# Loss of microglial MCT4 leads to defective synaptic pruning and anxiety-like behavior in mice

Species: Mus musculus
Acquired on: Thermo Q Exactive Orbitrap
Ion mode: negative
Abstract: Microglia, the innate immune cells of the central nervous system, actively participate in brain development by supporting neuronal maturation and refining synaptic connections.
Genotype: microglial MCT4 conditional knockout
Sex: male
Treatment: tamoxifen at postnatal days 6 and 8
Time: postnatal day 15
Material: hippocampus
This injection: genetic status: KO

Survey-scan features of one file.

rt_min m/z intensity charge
0.02 83.023 7.0e5 -
0.04 100.998 1.1e5 -
0.07 75.007 1.0e5 -
0.09 94.979 1.3e6 1
0.15 116.927 8.4e5 -
0.19 94.979 1.4e6 -
0.19 116.927 8.7e5 -
0.19 155.000 3.3e5 -
0.19 127.000 2.1e5 -
0.19 89.023 1.1e5 -
0.19 115.050 1.0e5 -
0.31 94.979 1.3e6 1
0.32 116.927 9.2e5 -
0.33 98.023 1.1e5 -
0.40 94.979 1.3e6 -
0.40 116.927 9.1e5 -
0.40 141.016 3.7e5 -
0.40 155.000 3.2e5 -
0.41 127.000 2.2e5 -
0.41 117.927 1.2e5 -
0.49 94.979 1.2e6 -
0.49 217.002 3.3e5 1
0.49 202.986 2.5e5 1
0.49 188.971 1.5e5 -
0.49 160.976 1.2e5 1
0.51 94.979 8.7e5 -
0.51 285.072 5.9e5 1
0.51 320.062 4.6e5 1
0.51 325.065 2.0e5 -
0.51 159.526 1.5e5 -
0.51 302.051 1.2e5 -
0.52 303.083 2.8e6 1
0.52 196.022 3.9e5 -
0.52 151.037 3.6e5 2
0.52 114.018 3.2e5 1
0.52 230.529 2.3e5 2
0.52 377.033 1.6e5 2
0.53 174.039 8.8e7 1
0.53 130.049 5.2e6 1
0.53 302.533 1.7e6 2
